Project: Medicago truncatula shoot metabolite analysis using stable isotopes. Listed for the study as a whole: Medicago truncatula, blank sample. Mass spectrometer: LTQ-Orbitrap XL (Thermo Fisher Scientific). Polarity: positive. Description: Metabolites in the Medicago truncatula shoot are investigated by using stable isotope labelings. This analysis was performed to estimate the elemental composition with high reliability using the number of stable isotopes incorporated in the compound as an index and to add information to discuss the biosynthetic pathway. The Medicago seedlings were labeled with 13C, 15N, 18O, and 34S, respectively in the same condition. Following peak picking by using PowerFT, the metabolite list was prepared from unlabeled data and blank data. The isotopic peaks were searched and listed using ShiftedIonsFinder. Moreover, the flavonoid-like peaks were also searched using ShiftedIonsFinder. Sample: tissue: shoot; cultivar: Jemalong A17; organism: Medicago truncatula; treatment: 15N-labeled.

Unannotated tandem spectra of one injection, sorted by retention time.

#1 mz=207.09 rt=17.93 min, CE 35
Mz=189.09 | relInt=100
Mz=190.09 | relInt=4

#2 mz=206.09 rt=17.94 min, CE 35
Mz=188.10 | relInt=97
Mz=189.12 | relInt=100

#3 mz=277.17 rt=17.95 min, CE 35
Mz=114.05 | relInt=23
Mz=115.14 | relInt=10
Mz=147.08 | relInt=7
Mz=217.24 | relInt=28
Mz=218.21 | relInt=13
Mz=235.17 | relInt=4
Mz=260.16 | relInt=100
Mz=261.14 | relInt=18

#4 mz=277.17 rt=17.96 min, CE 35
Mz=114.08 | relInt=12
Mz=115.09 | relInt=15
Mz=116.16 | relInt=3
Mz=147.12 | relInt=3
Mz=217.17 | relInt=8
Mz=218.19 | relInt=19
Mz=219.21 | relInt=5
Mz=236.23 | relInt=4
Mz=260.16 | relInt=13
Mz=261.18 | relInt=100

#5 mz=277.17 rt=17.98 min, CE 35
Mz=114.08 | relInt=23
Mz=115.14 | relInt=11
Mz=147.02 | relInt=6
Mz=217.21 | relInt=27
Mz=218.22 | relInt=11
Mz=235.22 | relInt=4
Mz=260.23 | relInt=100
Mz=261.21 | relInt=17

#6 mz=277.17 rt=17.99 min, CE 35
Mz=114.12 | relInt=12
Mz=115.08 | relInt=14
Mz=116.06 | relInt=4
Mz=147.03 | relInt=3
Mz=217.30 | relInt=7
Mz=218.24 | relInt=19
Mz=219.26 | relInt=6
Mz=236.19 | relInt=4
Mz=260.32 | relInt=17
Mz=261.21 | relInt=100

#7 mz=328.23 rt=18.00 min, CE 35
Mz=283.15 | relInt=100
Mz=310.13 | relInt=3

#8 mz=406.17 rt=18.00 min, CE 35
Mz=145.07 | relInt=7
Mz=163.00 | relInt=12
Mz=217.06 | relInt=18
Mz=241.11 | relInt=13
Mz=258.89 | relInt=48
Mz=274.08 | relInt=9
Mz=276.52 | relInt=7
Mz=277.14 | relInt=22
Mz=294.92 | relInt=100
Mz=362.35 | relInt=10

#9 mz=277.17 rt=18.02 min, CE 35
Mz=114.08 | relInt=22
Mz=115.04 | relInt=11
Mz=147.15 | relInt=8
Mz=217.21 | relInt=28
Mz=218.17 | relInt=9
Mz=235.14 | relInt=4
Mz=260.17 | relInt=100
Mz=261.21 | relInt=17

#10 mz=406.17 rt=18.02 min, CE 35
Mz=145.00 | relInt=8
Mz=163.02 | relInt=16
Mz=217.05 | relInt=17
Mz=240.88 | relInt=17
Mz=258.95 | relInt=45
Mz=274.13 | relInt=9
Mz=276.92 | relInt=28
Mz=294.32 | relInt=14
Mz=295.12 | relInt=100
Mz=362.29 | relInt=18

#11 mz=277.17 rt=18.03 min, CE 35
Mz=114.06 | relInt=13
Mz=115.08 | relInt=15
Mz=116.02 | relInt=3
Mz=147.07 | relInt=4
Mz=217.13 | relInt=6
Mz=218.18 | relInt=20
Mz=219.19 | relInt=5
Mz=236.23 | relInt=5
Mz=260.22 | relInt=15
Mz=261.23 | relInt=100

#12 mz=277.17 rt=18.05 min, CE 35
Mz=114.09 | relInt=20
Mz=115.07 | relInt=10
Mz=147.03 | relInt=9
Mz=217.19 | relInt=28
Mz=218.25 | relInt=11
Mz=235.23 | relInt=4
Mz=260.14 | relInt=100
Mz=261.18 | relInt=18

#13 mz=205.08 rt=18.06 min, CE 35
Mz=159.05 | relInt=50
Mz=184.26 | relInt=5
Mz=187.06 | relInt=100
Mz=188.10 | relInt=100
Mz=192.94 | relInt=3
Mz=195.90 | relInt=3

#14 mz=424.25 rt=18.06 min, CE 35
Mz=209.10 | relInt=100
Mz=227.02 | relInt=45
Mz=361.12 | relInt=24
Mz=370.37 | relInt=25
Mz=371.21 | relInt=19
Mz=378.01 | relInt=24
Mz=388.27 | relInt=35
Mz=388.94 | relInt=58
Mz=406.12 | relInt=68
Mz=407.03 | relInt=20

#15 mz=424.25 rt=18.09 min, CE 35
Mz=209.12 | relInt=70
Mz=227.10 | relInt=27
Mz=370.06 | relInt=12
Mz=370.98 | relInt=22
Mz=377.12 | relInt=16
Mz=379.17 | relInt=13
Mz=387.99 | relInt=45
Mz=388.88 | relInt=49
Mz=405.67 | relInt=100
Mz=407.10 | relInt=19

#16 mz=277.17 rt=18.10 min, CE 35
Mz=114.09 | relInt=19
Mz=115.10 | relInt=9
Mz=147.15 | relInt=5
Mz=217.18 | relInt=21
Mz=218.18 | relInt=5
Mz=235.20 | relInt=5
Mz=259.43 | relInt=6
Mz=260.14 | relInt=100

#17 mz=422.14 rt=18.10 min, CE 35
Mz=139.16 | relInt=3
Mz=157.14 | relInt=16
Mz=231.11 | relInt=5
Mz=301.18 | relInt=3
Mz=369.00 | relInt=13
Mz=377.20 | relInt=5
Mz=378.24 | relInt=5
Mz=386.85 | relInt=76
Mz=403.21 | relInt=5
Mz=404.59 | relInt=100

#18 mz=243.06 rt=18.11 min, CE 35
Mz=85.02 | relInt=2
Mz=197.05 | relInt=3
Mz=225.03 | relInt=100

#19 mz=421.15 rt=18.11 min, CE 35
Mz=138.06 | relInt=4
Mz=156.05 | relInt=17
Mz=231.10 | relInt=6
Mz=307.19 | relInt=6
Mz=367.85 | relInt=15
Mz=375.15 | relInt=4
Mz=377.17 | relInt=36
Mz=385.32 | relInt=18
Mz=385.98 | relInt=68
Mz=403.79 | relInt=100

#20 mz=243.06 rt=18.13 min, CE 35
Mz=84.94 | relInt=2
Mz=196.07 | relInt=2
Mz=197.13 | relInt=4
Mz=221.98 | relInt=10
Mz=223.07 | relInt=5
Mz=224.10 | relInt=34
Mz=225.04 | relInt=100
Mz=226.09 | relInt=9

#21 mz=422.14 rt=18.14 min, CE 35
Mz=157.15 | relInt=19
Mz=231.07 | relInt=7
Mz=369.01 | relInt=19
Mz=377.20 | relInt=9
Mz=378.21 | relInt=13
Mz=386.08 | relInt=23
Mz=387.02 | relInt=86
Mz=403.50 | relInt=17
Mz=404.21 | relInt=52
Mz=404.91 | relInt=100

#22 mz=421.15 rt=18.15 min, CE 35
Mz=156.14 | relInt=20
Mz=231.18 | relInt=7
Mz=288.89 | relInt=7
Mz=335.20 | relInt=6
Mz=367.84 | relInt=15
Mz=375.23 | relInt=8
Mz=377.16 | relInt=94
Mz=385.88 | relInt=100
Mz=403.21 | relInt=49
Mz=403.83 | relInt=94

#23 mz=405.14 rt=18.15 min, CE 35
Mz=301.21 | relInt=4
Mz=319.23 | relInt=6
Mz=361.19 | relInt=100

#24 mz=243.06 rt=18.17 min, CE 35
Mz=197.03 | relInt=3
Mz=225.01 | relInt=100

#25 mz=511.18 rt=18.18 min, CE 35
Mz=286.16 | relInt=14
Mz=287.15 | relInt=15
Mz=303.14 | relInt=14
Mz=304.19 | relInt=21
Mz=377.20 | relInt=40
Mz=378.13 | relInt=20
Mz=479.23 | relInt=32
Mz=492.34 | relInt=30
Mz=493.16 | relInt=100
Mz=494.15 | relInt=97

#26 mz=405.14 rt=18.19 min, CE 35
Mz=301.22 | relInt=3
Mz=319.28 | relInt=7
Mz=361.23 | relInt=100
Mz=387.16 | relInt=2

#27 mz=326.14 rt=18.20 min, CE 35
Mz=105.07 | relInt=3
Mz=127.07 | relInt=3
Mz=230.98 | relInt=24
Mz=249.07 | relInt=12
Mz=273.07 | relInt=12
Mz=290.94 | relInt=100
Mz=292.03 | relInt=3
Mz=307.20 | relInt=3
Mz=308.22 | relInt=2

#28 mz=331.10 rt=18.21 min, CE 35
Mz=227.21 | relInt=3
Mz=245.13 | relInt=8
Mz=269.25 | relInt=2
Mz=271.06 | relInt=5
Mz=285.09 | relInt=2
Mz=287.22 | relInt=100
Mz=313.12 | relInt=10
Mz=322.14 | relInt=2

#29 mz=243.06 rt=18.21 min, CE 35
Mz=197.19 | relInt=3
Mz=225.04 | relInt=100

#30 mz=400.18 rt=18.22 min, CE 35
Mz=166.14 | relInt=8
Mz=182.21 | relInt=11
Mz=193.12 | relInt=7
Mz=212.11 | relInt=32
Mz=213.16 | relInt=20
Mz=364.43 | relInt=24
Mz=365.23 | relInt=37
Mz=381.32 | relInt=67
Mz=382.20 | relInt=100
Mz=382.98 | relInt=31

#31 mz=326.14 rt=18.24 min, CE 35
Mz=105.03 | relInt=4
Mz=127.07 | relInt=3
Mz=231.02 | relInt=26
Mz=249.03 | relInt=11
Mz=273.06 | relInt=12
Mz=290.92 | relInt=100
Mz=292.07 | relInt=5
Mz=307.17 | relInt=4
Mz=308.23 | relInt=3
Mz=309.09 | relInt=3

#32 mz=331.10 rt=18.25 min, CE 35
Mz=227.14 | relInt=3
Mz=245.28 | relInt=8
Mz=269.27 | relInt=2
Mz=271.08 | relInt=4
Mz=285.00 | relInt=3
Mz=287.16 | relInt=100
Mz=295.20 | relInt=2
Mz=313.07 | relInt=16

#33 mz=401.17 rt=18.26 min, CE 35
Mz=167.17 | relInt=8
Mz=183.16 | relInt=10
Mz=195.13 | relInt=4
Mz=212.24 | relInt=5
Mz=213.12 | relInt=30
Mz=364.15 | relInt=4
Mz=365.21 | relInt=14
Mz=369.21 | relInt=3
Mz=382.31 | relInt=42
Mz=383.20 | relInt=100

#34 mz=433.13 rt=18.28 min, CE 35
Mz=126.98 | relInt=100
Mz=205.19 | relInt=2
Mz=289.08 | relInt=5
Mz=307.13 | relInt=13
Mz=389.34 | relInt=7

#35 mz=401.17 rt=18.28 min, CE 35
Mz=167.13 | relInt=8
Mz=183.13 | relInt=10
Mz=195.18 | relInt=3
Mz=212.28 | relInt=5
Mz=213.14 | relInt=27
Mz=364.35 | relInt=4
Mz=365.22 | relInt=12
Mz=369.27 | relInt=2
Mz=382.17 | relInt=29
Mz=383.18 | relInt=100

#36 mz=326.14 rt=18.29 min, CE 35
Mz=105.05 | relInt=3
Mz=127.02 | relInt=2
Mz=230.53 | relInt=4
Mz=231.14 | relInt=22
Mz=248.29 | relInt=2
Mz=249.07 | relInt=10
Mz=273.09 | relInt=11
Mz=290.88 | relInt=100
Mz=308.22 | relInt=4

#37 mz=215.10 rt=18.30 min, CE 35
Mz=123.06 | relInt=9
Mz=137.17 | relInt=7
Mz=139.15 | relInt=3
Mz=140.99 | relInt=64
Mz=155.13 | relInt=20
Mz=165.22 | relInt=7
Mz=169.16 | relInt=8
Mz=183.06 | relInt=100
Mz=197.12 | relInt=64

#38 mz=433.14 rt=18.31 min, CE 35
Mz=127.00 | relInt=100
Mz=163.05 | relInt=2
Mz=205.04 | relInt=2
Mz=289.17 | relInt=6
Mz=307.10 | relInt=13
Mz=389.35 | relInt=2

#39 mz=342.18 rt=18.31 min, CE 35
Mz=117.09 | relInt=9
Mz=163.01 | relInt=60
Mz=297.19 | relInt=26
Mz=323.54 | relInt=6
Mz=324.67 | relInt=100

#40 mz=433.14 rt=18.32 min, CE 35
Mz=127.02 | relInt=100
Mz=128.03 | relInt=51
Mz=307.10 | relInt=8
Mz=308.12 | relInt=8
Mz=371.26 | relInt=6
Mz=388.09 | relInt=11
Mz=389.24 | relInt=6
Mz=390.27 | relInt=16
Mz=416.17 | relInt=16
Mz=425.12 | relInt=10

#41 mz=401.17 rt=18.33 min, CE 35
Mz=167.14 | relInt=8
Mz=183.13 | relInt=11
Mz=195.11 | relInt=4
Mz=212.20 | relInt=5
Mz=213.13 | relInt=28
Mz=364.33 | relInt=3
Mz=365.27 | relInt=13
Mz=369.25 | relInt=4
Mz=382.35 | relInt=44
Mz=383.19 | relInt=100

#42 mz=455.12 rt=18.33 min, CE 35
Mz=185.13 | relInt=9
Mz=267.15 | relInt=6
Mz=269.18 | relInt=3
Mz=293.23 | relInt=2
Mz=311.15 | relInt=4
Mz=329.17 | relInt=100
Mz=353.19 | relInt=4
Mz=393.29 | relInt=19
Mz=395.14 | relInt=12
Mz=437.23 | relInt=10

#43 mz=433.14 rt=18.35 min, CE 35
Mz=126.99 | relInt=100
Mz=205.17 | relInt=2
Mz=289.17 | relInt=4
Mz=307.13 | relInt=13
Mz=389.38 | relInt=2

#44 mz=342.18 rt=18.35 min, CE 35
Mz=116.99 | relInt=10
Mz=162.87 | relInt=70
Mz=297.12 | relInt=10
Mz=323.89 | relInt=14
Mz=324.75 | relInt=100

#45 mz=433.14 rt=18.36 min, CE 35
Mz=127.00 | relInt=100
Mz=128.11 | relInt=46
Mz=308.12 | relInt=12
Mz=353.30 | relInt=8
Mz=371.20 | relInt=13
Mz=388.07 | relInt=12
Mz=389.24 | relInt=16
Mz=390.36 | relInt=17
Mz=416.22 | relInt=14
Mz=424.99 | relInt=9

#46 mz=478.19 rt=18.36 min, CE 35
Mz=312.26 | relInt=3
Mz=316.63 | relInt=3
Mz=432.41 | relInt=11
Mz=433.12 | relInt=100
Mz=434.25 | relInt=4
Mz=446.15 | relInt=3
Mz=460.07 | relInt=16
Mz=463.41 | relInt=4
Mz=468.23 | relInt=5
Mz=469.12 | relInt=6

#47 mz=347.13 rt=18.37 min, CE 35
Mz=185.08 | relInt=4
Mz=203.14 | relInt=7
Mz=285.21 | relInt=8
Mz=301.25 | relInt=100
Mz=329.17 | relInt=5

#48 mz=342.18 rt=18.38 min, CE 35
Mz=117.09 | relInt=7
Mz=162.94 | relInt=59
Mz=297.24 | relInt=6
Mz=323.68 | relInt=16
Mz=324.70 | relInt=100

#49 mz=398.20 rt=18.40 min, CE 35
Mz=163.02 | relInt=12
Mz=201.09 | relInt=10
Mz=213.16 | relInt=7
Mz=219.02 | relInt=29
Mz=249.13 | relInt=27
Mz=258.87 | relInt=36
Mz=277.05 | relInt=11
Mz=294.99 | relInt=100
Mz=377.50 | relInt=12
Mz=380.28 | relInt=8

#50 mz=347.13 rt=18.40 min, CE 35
Mz=185.18 | relInt=5
Mz=203.16 | relInt=7
Mz=285.28 | relInt=12
Mz=301.23 | relInt=100
Mz=329.32 | relInt=7

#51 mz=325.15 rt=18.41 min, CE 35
Mz=116.99 | relInt=15
Mz=162.92 | relInt=27
Mz=265.25 | relInt=13
Mz=279.12 | relInt=15
Mz=281.29 | relInt=23
Mz=289.27 | relInt=20
Mz=293.15 | relInt=25
Mz=307.11 | relInt=100
Mz=308.10 | relInt=13
Mz=316.01 | relInt=15

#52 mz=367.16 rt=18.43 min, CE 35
Mz=119.06 | relInt=7
Mz=231.05 | relInt=12
Mz=248.88 | relInt=43
Mz=281.09 | relInt=12
Mz=305.06 | relInt=7
Mz=321.09 | relInt=10
Mz=323.23 | relInt=8
Mz=331.07 | relInt=9
Mz=349.02 | relInt=100
Mz=358.13 | relInt=6

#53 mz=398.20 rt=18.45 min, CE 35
Mz=162.98 | relInt=6
Mz=249.05 | relInt=11
Mz=258.98 | relInt=22
Mz=277.04 | relInt=6
Mz=295.02 | relInt=100
Mz=312.48 | relInt=6
Mz=313.11 | relInt=10
Mz=377.55 | relInt=18
Mz=380.32 | relInt=9
Mz=386.10 | relInt=14

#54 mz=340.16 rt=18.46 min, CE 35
Mz=248.96 | relInt=100
Mz=266.05 | relInt=2
Mz=304.62 | relInt=23
Mz=321.35 | relInt=4
Mz=322.71 | relInt=22

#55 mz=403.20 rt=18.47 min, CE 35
Mz=121.04 | relInt=7
Mz=139.04 | relInt=8
Mz=155.24 | relInt=3
Mz=183.08 | relInt=13
Mz=205.25 | relInt=9
Mz=223.12 | relInt=36
Mz=241.15 | relInt=100
Mz=333.16 | relInt=15
Mz=335.31 | relInt=4
Mz=385.19 | relInt=69

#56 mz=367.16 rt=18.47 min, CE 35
Mz=119.02 | relInt=8
Mz=231.10 | relInt=17
Mz=249.10 | relInt=33
Mz=281.18 | relInt=48
Mz=305.26 | relInt=9
Mz=323.11 | relInt=27
Mz=331.17 | relInt=10
Mz=335.18 | relInt=18
Mz=348.44 | relInt=26
Mz=349.08 | relInt=100

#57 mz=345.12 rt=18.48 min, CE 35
Mz=185.16 | relInt=11
Mz=227.07 | relInt=34
Mz=229.09 | relInt=21
Mz=241.11 | relInt=42
Mz=245.11 | relInt=13
Mz=259.17 | relInt=22
Mz=271.06 | relInt=74
Mz=289.10 | relInt=46
Mz=301.22 | relInt=100
Mz=327.22 | relInt=18

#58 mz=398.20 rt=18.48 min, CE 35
Mz=163.06 | relInt=4
Mz=201.14 | relInt=4
Mz=231.10 | relInt=4
Mz=240.80 | relInt=4
Mz=249.11 | relInt=4
Mz=259.14 | relInt=20
Mz=277.08 | relInt=5
Mz=295.00 | relInt=100
Mz=312.79 | relInt=20
Mz=380.25 | relInt=5

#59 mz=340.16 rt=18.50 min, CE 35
Mz=248.95 | relInt=100
Mz=304.02 | relInt=6
Mz=304.79 | relInt=21
Mz=322.75 | relInt=22

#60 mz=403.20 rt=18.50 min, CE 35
Mz=121.18 | relInt=5
Mz=139.14 | relInt=10
Mz=155.18 | relInt=3
Mz=183.09 | relInt=14
Mz=205.20 | relInt=6
Mz=223.11 | relInt=38
Mz=241.18 | relInt=100
Mz=333.11 | relInt=18
Mz=335.34 | relInt=5
Mz=385.22 | relInt=73

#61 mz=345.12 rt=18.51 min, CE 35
Mz=185.16 | relInt=10
Mz=227.17 | relInt=31
Mz=229.04 | relInt=19
Mz=241.13 | relInt=38
Mz=245.16 | relInt=12
Mz=259.23 | relInt=17
Mz=271.12 | relInt=72
Mz=289.15 | relInt=40
Mz=301.18 | relInt=100
Mz=326.98 | relInt=14

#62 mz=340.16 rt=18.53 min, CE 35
Mz=249.00 | relInt=100
Mz=304.62 | relInt=23
Mz=322.73 | relInt=21

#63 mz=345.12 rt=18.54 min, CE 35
Mz=185.03 | relInt=12
Mz=227.10 | relInt=32
Mz=229.08 | relInt=20
Mz=241.14 | relInt=40
Mz=245.16 | relInt=15
Mz=259.16 | relInt=19
Mz=271.13 | relInt=74
Mz=289.14 | relInt=40
Mz=301.14 | relInt=100
Mz=327.13 | relInt=11

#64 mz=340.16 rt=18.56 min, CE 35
Mz=249.00 | relInt=100
Mz=303.66 | relInt=3
Mz=304.63 | relInt=23
Mz=322.18 | relInt=4
Mz=322.84 | relInt=17

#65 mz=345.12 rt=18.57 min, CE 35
Mz=185.21 | relInt=8
Mz=227.04 | relInt=31
Mz=229.11 | relInt=20
Mz=241.20 | relInt=45
Mz=245.15 | relInt=15
Mz=259.15 | relInt=21
Mz=271.19 | relInt=72
Mz=289.15 | relInt=39
Mz=301.14 | relInt=100
Mz=327.24 | relInt=14

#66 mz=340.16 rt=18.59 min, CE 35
Mz=248.96 | relInt=100
Mz=266.03 | relInt=2
Mz=304.54 | relInt=27
Mz=321.44 | relInt=3
Mz=322.72 | relInt=24

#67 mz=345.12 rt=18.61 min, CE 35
Mz=227.21 | relInt=28
Mz=229.13 | relInt=23
Mz=241.24 | relInt=32
Mz=245.10 | relInt=12
Mz=259.24 | relInt=16
Mz=271.11 | relInt=68
Mz=289.19 | relInt=38
Mz=301.16 | relInt=100
Mz=326.52 | relInt=11
Mz=327.19 | relInt=35

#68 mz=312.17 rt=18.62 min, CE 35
Mz=163.07 | relInt=5
Mz=293.42 | relInt=4
Mz=294.86 | relInt=100

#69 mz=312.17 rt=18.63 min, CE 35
Mz=163.06 | relInt=5
Mz=293.29 | relInt=3
Mz=294.89 | relInt=100

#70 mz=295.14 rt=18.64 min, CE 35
Mz=127.03 | relInt=22
Mz=132.86 | relInt=25
Mz=145.12 | relInt=60
Mz=162.99 | relInt=100
Mz=166.18 | relInt=24
Mz=207.20 | relInt=16
Mz=223.58 | relInt=11
Mz=249.27 | relInt=9
Mz=259.00 | relInt=21
Mz=277.00 | relInt=46

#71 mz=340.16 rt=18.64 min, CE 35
Mz=184.09 | relInt=4
Mz=248.47 | relInt=16
Mz=249.10 | relInt=100
Mz=277.24 | relInt=4
Mz=299.19 | relInt=5
Mz=304.64 | relInt=28
Mz=321.50 | relInt=5
Mz=322.25 | relInt=21
Mz=322.95 | relInt=15
Mz=331.07 | relInt=4

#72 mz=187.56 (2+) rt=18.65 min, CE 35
Mz=88.03 | relInt=2
Mz=96.90 | relInt=2
Mz=114.93 | relInt=4
Mz=125.03 | relInt=3
Mz=143.03 | relInt=3
Mz=145.96 | relInt=18
Mz=167.12 | relInt=69
Mz=169.16 | relInt=3
Mz=175.89 | relInt=100

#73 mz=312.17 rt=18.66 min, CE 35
Mz=163.05 | relInt=5
Mz=294.81 | relInt=100

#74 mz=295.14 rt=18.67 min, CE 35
Mz=127.12 | relInt=19
Mz=132.90 | relInt=20
Mz=144.96 | relInt=47
Mz=163.03 | relInt=100
Mz=166.07 | relInt=30
Mz=207.17 | relInt=13
Mz=249.09 | relInt=9
Mz=258.93 | relInt=18
Mz=276.45 | relInt=6
Mz=277.20 | relInt=25

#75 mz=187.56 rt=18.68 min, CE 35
Mz=115.01 | relInt=3
Mz=124.97 | relInt=3
Mz=142.99 | relInt=3
Mz=145.94 | relInt=15
Mz=167.05 | relInt=68
Mz=169.07 | relInt=3
Mz=175.89 | relInt=100
Mz=184.66 | relInt=2

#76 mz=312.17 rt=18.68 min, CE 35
Mz=163.01 | relInt=6
Mz=251.28 | relInt=7
Mz=267.17 | relInt=12
Mz=271.09 | relInt=5
Mz=277.07 | relInt=6
Mz=285.28 | relInt=5
Mz=295.13 | relInt=100
Mz=296.03 | relInt=63
Mz=298.09 | relInt=4
Mz=312.24 | relInt=5

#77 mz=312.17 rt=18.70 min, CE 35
Mz=163.09 | relInt=5
Mz=293.46 | relInt=2
Mz=294.87 | relInt=100

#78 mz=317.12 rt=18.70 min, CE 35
Mz=155.21 | relInt=44
Mz=185.08 | relInt=100
Mz=203.09 | relInt=45
Mz=231.11 | relInt=4
Mz=287.27 | relInt=3
Mz=299.21 | relInt=13
Mz=308.23 | relInt=2

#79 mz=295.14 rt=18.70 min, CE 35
Mz=97.07 | relInt=8
Mz=127.01 | relInt=19
Mz=132.92 | relInt=22
Mz=145.07 | relInt=54
Mz=162.94 | relInt=100
Mz=166.08 | relInt=41
Mz=207.15 | relInt=10
Mz=249.10 | relInt=12
Mz=258.93 | relInt=20
Mz=277.04 | relInt=44

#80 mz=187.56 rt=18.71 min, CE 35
Mz=87.96 | relInt=3
Mz=96.97 | relInt=4
Mz=114.98 | relInt=6
Mz=124.86 | relInt=5
Mz=142.97 | relInt=4
Mz=145.99 | relInt=24
Mz=167.00 | relInt=68
Mz=169.15 | relInt=6
Mz=170.10 | relInt=3
Mz=175.91 | relInt=100

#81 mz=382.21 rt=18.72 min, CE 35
Mz=185.14 | relInt=14
Mz=202.93 | relInt=32
Mz=336.09 | relInt=4
Mz=337.17 | relInt=6
Mz=346.19 | relInt=5
Mz=346.92 | relInt=22
Mz=363.41 | relInt=11
Mz=364.15 | relInt=27
Mz=364.87 | relInt=100
Mz=373.36 | relInt=7

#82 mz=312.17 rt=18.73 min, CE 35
Mz=163.05 | relInt=6
Mz=293.26 | relInt=4
Mz=294.37 | relInt=17
Mz=295.01 | relInt=100

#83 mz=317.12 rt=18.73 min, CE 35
Mz=155.15 | relInt=45
Mz=185.05 | relInt=100
Mz=203.11 | relInt=38
Mz=231.09 | relInt=7
Mz=271.17 | relInt=7
Mz=273.24 | relInt=5
Mz=298.56 | relInt=5
Mz=299.16 | relInt=27
Mz=300.36 | relInt=4
Mz=308.25 | relInt=4

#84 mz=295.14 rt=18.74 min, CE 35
Mz=127.11 | relInt=20
Mz=133.00 | relInt=23
Mz=145.07 | relInt=55
Mz=163.05 | relInt=100
Mz=166.10 | relInt=42
Mz=209.11 | relInt=17
Mz=249.24 | relInt=20
Mz=251.21 | relInt=16
Mz=259.19 | relInt=18
Mz=277.15 | relInt=68

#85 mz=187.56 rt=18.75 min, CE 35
Mz=96.93 | relInt=12
Mz=115.00 | relInt=19
Mz=124.93 | relInt=17
Mz=142.95 | relInt=15
Mz=145.98 | relInt=86
Mz=163.91 | relInt=10
Mz=167.08 | relInt=73
Mz=169.07 | relInt=14
Mz=170.08 | relInt=12
Mz=175.90 | relInt=100

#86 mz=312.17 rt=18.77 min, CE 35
Mz=162.96 | relInt=7
Mz=265.14 | relInt=2
Mz=267.20 | relInt=5
Mz=270.44 | relInt=2
Mz=271.09 | relInt=4
Mz=284.20 | relInt=2
Mz=293.28 | relInt=9
Mz=294.37 | relInt=28
Mz=294.97 | relInt=100
Mz=295.68 | relInt=2

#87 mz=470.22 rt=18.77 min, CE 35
Mz=258.99 | relInt=27
Mz=348.17 | relInt=18
Mz=378.14 | relInt=25
Mz=416.89 | relInt=39
Mz=426.21 | relInt=21
Mz=434.40 | relInt=25
Mz=435.03 | relInt=52
Mz=452.18 | relInt=66
Mz=452.90 | relInt=100
Mz=461.06 | relInt=18

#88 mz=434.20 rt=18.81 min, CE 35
Mz=127.03 | relInt=15
Mz=128.07 | relInt=8
Mz=237.17 | relInt=26
Mz=255.10 | relInt=33
Mz=301.11 | relInt=7
Mz=302.22 | relInt=9
Mz=389.23 | relInt=8
Mz=398.34 | relInt=14
Mz=399.04 | relInt=100
Mz=416.42 | relInt=17

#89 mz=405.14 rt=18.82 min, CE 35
Mz=319.27 | relInt=7
Mz=361.25 | relInt=100

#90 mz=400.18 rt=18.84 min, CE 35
Mz=131.10 | relInt=11
Mz=135.10 | relInt=42
Mz=163.09 | relInt=30
Mz=231.06 | relInt=26
Mz=237.06 | relInt=43
Mz=238.14 | relInt=15
Mz=346.94 | relInt=44
Mz=364.34 | relInt=15
Mz=365.02 | relInt=100
Mz=382.95 | relInt=17

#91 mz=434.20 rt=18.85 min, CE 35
Mz=127.06 | relInt=93
Mz=128.11 | relInt=43
Mz=163.00 | relInt=8
Mz=237.19 | relInt=16
Mz=255.15 | relInt=21
Mz=307.04 | relInt=6
Mz=389.24 | relInt=8
Mz=399.01 | relInt=100
Mz=416.18 | relInt=17
Mz=424.87 | relInt=7

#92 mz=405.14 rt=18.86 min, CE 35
Mz=319.32 | relInt=7
Mz=361.24 | relInt=100

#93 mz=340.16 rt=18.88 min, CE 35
Mz=104.98 | relInt=3
Mz=230.92 | relInt=4
Mz=248.97 | relInt=100
Mz=266.79 | relInt=4
Mz=305.01 | relInt=4

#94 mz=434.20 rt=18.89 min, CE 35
Mz=127.00 | relInt=100
Mz=128.01 | relInt=57
Mz=162.99 | relInt=7
Mz=270.97 | relInt=4
Mz=271.89 | relInt=6
Mz=290.00 | relInt=9
Mz=307.04 | relInt=4
Mz=308.13 | relInt=11
Mz=398.11 | relInt=5
Mz=416.24 | relInt=10

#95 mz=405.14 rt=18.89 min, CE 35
Mz=319.21 | relInt=7
Mz=361.19 | relInt=100

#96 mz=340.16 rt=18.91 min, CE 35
Mz=105.06 | relInt=3
Mz=231.07 | relInt=3
Mz=248.95 | relInt=100
Mz=266.17 | relInt=3
Mz=266.80 | relInt=3
Mz=284.14 | relInt=2
Mz=304.93 | relInt=5

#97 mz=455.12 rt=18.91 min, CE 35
Mz=185.18 | relInt=8
Mz=267.16 | relInt=12
Mz=311.16 | relInt=21
Mz=329.18 | relInt=100
Mz=353.24 | relInt=10
Mz=393.21 | relInt=58
Mz=395.19 | relInt=64
Mz=437.21 | relInt=11

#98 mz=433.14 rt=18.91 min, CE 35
Mz=127.01 | relInt=100
Mz=127.98 | relInt=52
Mz=145.03 | relInt=4
Mz=163.11 | relInt=5
Mz=272.10 | relInt=3
Mz=288.94 | relInt=5
Mz=290.06 | relInt=8
Mz=307.05 | relInt=3
Mz=308.05 | relInt=8
Mz=416.24 | relInt=6

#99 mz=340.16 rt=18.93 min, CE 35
Mz=104.92 | relInt=3
Mz=231.01 | relInt=4
Mz=248.95 | relInt=100
Mz=266.08 | relInt=3
Mz=266.93 | relInt=4
Mz=284.18 | relInt=2
Mz=304.88 | relInt=5

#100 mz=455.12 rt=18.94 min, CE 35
Mz=185.18 | relInt=10
Mz=267.23 | relInt=13
Mz=269.18 | relInt=2
Mz=311.15 | relInt=20
Mz=329.15 | relInt=100
Mz=353.17 | relInt=11
Mz=393.20 | relInt=57
Mz=395.20 | relInt=68
Mz=437.25 | relInt=10

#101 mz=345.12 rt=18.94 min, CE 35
Mz=227.15 | relInt=5
Mz=229.10 | relInt=2
Mz=245.24 | relInt=52
Mz=259.21 | relInt=4
Mz=271.19 | relInt=11
Mz=283.22 | relInt=3
Mz=289.16 | relInt=100
Mz=301.23 | relInt=86
Mz=327.18 | relInt=12
Mz=328.35 | relInt=7

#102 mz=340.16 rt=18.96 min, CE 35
Mz=104.99 | relInt=4
Mz=231.16 | relInt=3
Mz=248.95 | relInt=100
Mz=266.09 | relInt=3
Mz=266.81 | relInt=5
Mz=305.00 | relInt=4

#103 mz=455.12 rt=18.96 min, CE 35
Mz=185.21 | relInt=8
Mz=267.16 | relInt=12
Mz=269.22 | relInt=2
Mz=311.14 | relInt=22
Mz=329.19 | relInt=100
Mz=353.19 | relInt=10
Mz=393.23 | relInt=54
Mz=395.17 | relInt=64
Mz=437.29 | relInt=10

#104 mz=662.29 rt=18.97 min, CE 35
Mz=288.28 | relInt=19
Mz=482.27 | relInt=22
Mz=530.06 | relInt=29
Mz=546.93 | relInt=27
Mz=548.17 | relInt=20
Mz=556.57 | relInt=26
Mz=612.10 | relInt=65
Mz=618.38 | relInt=28
Mz=630.21 | relInt=25
Mz=644.15 | relInt=100

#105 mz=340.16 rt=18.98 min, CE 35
Mz=105.00 | relInt=3
Mz=230.99 | relInt=3
Mz=248.96 | relInt=100
Mz=266.01 | relInt=3
Mz=266.76 | relInt=4
Mz=304.83 | relInt=5

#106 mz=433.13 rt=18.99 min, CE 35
Mz=126.99 | relInt=100
Mz=128.00 | relInt=55
Mz=145.09 | relInt=5
Mz=146.00 | relInt=4
Mz=162.95 | relInt=8
Mz=270.78 | relInt=4
Mz=271.88 | relInt=4
Mz=290.05 | relInt=9
Mz=307.11 | relInt=4
Mz=308.16 | relInt=8

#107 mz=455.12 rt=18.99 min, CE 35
Mz=185.13 | relInt=9
Mz=227.22 | relInt=2
Mz=267.24 | relInt=11
Mz=269.13 | relInt=3
Mz=311.16 | relInt=20
Mz=329.22 | relInt=100
Mz=353.27 | relInt=11
Mz=393.22 | relInt=58
Mz=395.25 | relInt=66
Mz=437.17 | relInt=11

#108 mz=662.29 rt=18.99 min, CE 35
Mz=231.13 | relInt=19
Mz=424.31 | relInt=20
Mz=452.39 | relInt=23
Mz=522.08 | relInt=24
Mz=601.25 | relInt=33
Mz=617.35 | relInt=46
Mz=626.46 | relInt=29
Mz=630.29 | relInt=100
Mz=643.48 | relInt=23
Mz=644.19 | relInt=39

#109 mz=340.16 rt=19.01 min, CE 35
Mz=104.94 | relInt=4
Mz=231.03 | relInt=4
Mz=248.95 | relInt=100
Mz=266.00 | relInt=3
Mz=266.76 | relInt=4
Mz=304.33 | relInt=3
Mz=305.02 | relInt=3

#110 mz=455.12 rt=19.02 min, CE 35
Mz=185.10 | relInt=10
Mz=267.17 | relInt=12
Mz=269.19 | relInt=2
Mz=311.13 | relInt=22
Mz=329.15 | relInt=100
Mz=353.14 | relInt=12
Mz=393.33 | relInt=59
Mz=395.28 | relInt=61
Mz=437.21 | relInt=11

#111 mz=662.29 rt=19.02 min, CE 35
Mz=463.17 | relInt=23
Mz=472.30 | relInt=39
Mz=499.31 | relInt=30
Mz=605.09 | relInt=21
Mz=611.01 | relInt=23
Mz=618.44 | relInt=21
Mz=625.33 | relInt=26
Mz=630.19 | relInt=51
Mz=643.53 | relInt=33
Mz=644.32 | relInt=100

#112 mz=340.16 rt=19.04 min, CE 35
Mz=105.04 | relInt=4
Mz=230.90 | relInt=4
Mz=248.95 | relInt=100
Mz=266.15 | relInt=2
Mz=266.83 | relInt=4
Mz=304.88 | relInt=5

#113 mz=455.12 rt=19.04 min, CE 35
Mz=185.15 | relInt=9
Mz=267.24 | relInt=12
Mz=269.22 | relInt=2
Mz=311.19 | relInt=23
Mz=329.14 | relInt=100
Mz=353.22 | relInt=11
Mz=393.20 | relInt=61
Mz=395.17 | relInt=62
Mz=437.18 | relInt=13

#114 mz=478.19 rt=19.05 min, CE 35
Mz=311.11 | relInt=2
Mz=353.30 | relInt=4
Mz=354.27 | relInt=6
Mz=396.24 | relInt=3
Mz=433.09 | relInt=100
Mz=460.19 | relInt=4

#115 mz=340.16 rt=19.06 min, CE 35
Mz=105.01 | relInt=4
Mz=231.12 | relInt=3
Mz=248.99 | relInt=100
Mz=266.17 | relInt=3
Mz=266.87 | relInt=3
Mz=304.94 | relInt=5

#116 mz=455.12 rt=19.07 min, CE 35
Mz=185.06 | relInt=9
Mz=267.22 | relInt=12
Mz=269.18 | relInt=3
Mz=311.22 | relInt=20
Mz=329.17 | relInt=100
Mz=353.19 | relInt=12
Mz=393.24 | relInt=55
Mz=395.18 | relInt=64
Mz=437.29 | relInt=14

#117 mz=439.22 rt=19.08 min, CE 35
Mz=127.00 | relInt=7
Mz=144.99 | relInt=18
Mz=240.87 | relInt=8
Mz=258.99 | relInt=49
Mz=276.95 | relInt=42
Mz=294.95 | relInt=100
Mz=307.08 | relInt=28
Mz=312.94 | relInt=9
Mz=377.23 | relInt=14
Mz=420.87 | relInt=38

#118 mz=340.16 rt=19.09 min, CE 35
Mz=105.05 | relInt=3
Mz=231.04 | relInt=3
Mz=248.98 | relInt=100
Mz=266.69 | relInt=6
Mz=304.89 | relInt=4
